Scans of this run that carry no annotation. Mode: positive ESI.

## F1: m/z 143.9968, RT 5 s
(56.965,17),
(78.997,32),
(84.960,1000),
(97.008,141),
(98.096,15),
(102.013,19),
(102.948,18),
(102.970,239),
(120.024,413),
(120.981,132),
(121.966,31),
(122.019,437),
(125.964,14)

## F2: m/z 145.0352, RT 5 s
(78.997,15),
(84.960,159),
(97.008,101),
(99.044,33),
(102.970,47),
(104.009,18),
(120.981,14),
(121.966,43),
(122.019,1000),
(145.035,18)

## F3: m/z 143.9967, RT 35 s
(56.965,17),
(71.952,17),
(78.997,39),
(84.960,1000),
(97.008,196),
(98.096,18),
(102.013,38),
(102.970,240),
(120.023,567),
(120.981,107),
(121.027,18),
(121.966,30),
(122.019,607)

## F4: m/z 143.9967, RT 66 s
(56.965,11),
(71.952,11),
(78.997,28),
(84.960,1000),
(97.008,196),
(98.096,11),
(102.013,28),
(102.970,244),
(120.024,481),
(120.981,108),
(121.966,27),
(122.019,483),
(143.997,10)

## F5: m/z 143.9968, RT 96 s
(56.965,15),
(78.997,27),
(84.960,1000),
(97.008,179),
(102.013,36),
(102.970,238),
(120.024,490),
(120.981,104),
(121.027,14),
(122.019,454)

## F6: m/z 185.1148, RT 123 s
(60.958,68),
(64.938,52),
(84.960,1000),
(100.945,63),
(102.970,252),
(110.996,56),
(120.980,70),
(143.996,85),
(150.999,52),
(162.007,228),
(163.114,71),
(185.115,706)

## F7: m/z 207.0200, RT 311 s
(102.955,10),
(115.964,1000),
(116.972,45),
(133.975,372),
(138.980,14),
(156.990,47),
(165.991,74),
(184.001,129)

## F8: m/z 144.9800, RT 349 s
(62.929,225),
(80.939,10),
(103.955,123),
(121.966,1000),
(122.970,12),
(144.982,36)

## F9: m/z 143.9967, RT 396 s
(56.965,36),
(60.958,38),
(78.997,44),
(79.018,49),
(84.960,1000),
(88.023,30),
(97.008,254),
(102.013,43),
(102.970,263),
(120.023,610),
(120.965,45),
(120.981,119),
(121.966,243),
(122.019,963)

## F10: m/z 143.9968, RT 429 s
(56.965,16),
(60.987,15),
(78.997,17),
(84.960,1000),
(97.008,200),
(98.096,10),
(102.013,34),
(102.948,18),
(102.970,239),
(120.024,459),
(120.981,127),
(121.966,36),
(122.019,464),
(125.964,15)

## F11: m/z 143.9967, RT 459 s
(56.965,14),
(71.952,11),
(78.997,46),
(84.960,1000),
(97.008,191),
(98.096,14),
(102.013,14),
(102.948,25),
(102.970,248),
(120.023,457),
(120.981,104),
(121.027,16),
(121.966,13),
(122.019,460)

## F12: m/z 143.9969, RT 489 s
(78.997,33),
(84.960,1000),
(97.008,193),
(98.096,11),
(102.013,37),
(102.970,212),
(120.024,513),
(120.981,99),
(121.027,15),
(121.966,13),
(122.019,501),
(143.997,11)

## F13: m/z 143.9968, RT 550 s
(56.965,12),
(60.958,16),
(71.952,10),
(78.997,40),
(84.960,1000),
(97.007,227),
(98.096,12),
(102.013,33),
(102.970,246),
(120.023,547),
(120.981,103),
(121.027,14),
(121.966,11),
(122.019,496)

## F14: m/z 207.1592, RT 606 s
(57.010,15),
(80.948,26),
(84.960,1000),
(102.971,182),
(115.964,31),
(120.981,105),
(125.986,142),
(143.997,397),
(149.060,31),
(151.027,16),
(151.147,16),
(165.113,67),
(166.097,38),
(200.242,17)

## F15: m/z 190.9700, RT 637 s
(65.039,13),
(107.086,14),
(121.028,58),
(139.048,11),
(148.087,14),
(149.023,1000),
(149.082,21),
(150.027,158),
(150.067,11),
(163.112,12),
(168.946,44)

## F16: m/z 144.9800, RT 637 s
(62.929,229),
(103.956,102),
(121.966,1000),
(122.970,12),
(144.982,36)

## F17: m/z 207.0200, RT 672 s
(52.017,12),
(84.933,19),
(115.964,1000),
(116.972,25),
(133.975,383),
(135.992,15),
(148.845,18),
(156.991,27),
(165.991,27),
(184.001,119)

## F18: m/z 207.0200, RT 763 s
(84.946,12),
(115.964,1000),
(116.972,43),
(133.974,360),
(156.991,47),
(165.991,75),
(184.001,120)

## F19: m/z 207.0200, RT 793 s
(115.964,1000),
(116.972,36),
(133.974,388),
(138.980,14),
(156.991,45),
(165.991,66),
(184.001,105)

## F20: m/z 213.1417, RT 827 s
(90.903,159),
(129.048,206),
(131.027,53),
(131.930,477),
(145.043,313),
(148.943,33),
(149.940,1000),
(167.951,75),
(172.087,52),
(172.956,62),
(179.100,63),
(195.131,211),
(197.110,86),
(213.142,826)

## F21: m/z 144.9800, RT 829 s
(62.929,228),
(80.939,11),
(103.955,115),
(121.966,1000),
(122.970,12),
(144.982,41)

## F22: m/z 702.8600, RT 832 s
(90.977,582),
(158.964,573),
(160.890,52),
(226.952,1000),
(362.927,95),
(365.426,56),
(603.512,62)

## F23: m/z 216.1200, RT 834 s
(80.948,333),
(90.977,134),
(92.900,29),
(125.073,25),
(133.929,378),
(134.071,92),
(135.067,23),
(148.086,24),
(151.939,1000),
(157.026,30),
(169.951,137),
(174.102,29),
(174.955,42),
(175.098,89)

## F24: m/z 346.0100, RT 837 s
(70.065,119),
(71.884,48),
(71.930,60),
(72.937,85),
(100.911,68),
(112.099,1000),
(154.914,60),
(243.007,95),
(263.811,62),
(302.019,370)

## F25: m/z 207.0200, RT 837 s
(83.060,15),
(84.946,15),
(107.060,15),
(113.964,19),
(115.964,1000),
(116.972,55),
(124.087,22),
(133.975,366),
(138.980,15),
(148.087,20),
(156.991,45),
(165.113,45),
(165.991,69),
(184.001,118)

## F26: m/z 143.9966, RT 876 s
(60.958,59),
(62.929,39),
(78.997,31),
(79.018,47),
(84.960,1000),
(88.023,67),
(97.007,235),
(102.013,31),
(102.970,244),
(120.023,564),
(120.965,54),
(120.980,95),
(121.966,247),
(122.019,948)

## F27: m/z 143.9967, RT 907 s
(56.965,27),
(78.997,15),
(84.960,1000),
(97.008,151),
(102.013,25),
(102.948,30),
(102.970,222),
(120.024,408),
(120.981,128),
(121.966,41),
(122.019,467),
(138.991,12),
(143.997,31)

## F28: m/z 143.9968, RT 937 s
(56.965,30),
(60.958,11),
(71.952,11),
(78.997,29),
(84.960,1000),
(97.008,170),
(102.013,28),
(102.948,13),
(102.970,221),
(104.008,12),
(120.024,481),
(120.981,104),
(121.966,29),
(122.019,449)

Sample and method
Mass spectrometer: Q Exactive
Run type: blank
Method: C18 positive mode Q Exactive
Title: ONR Primary - Human-Plasma
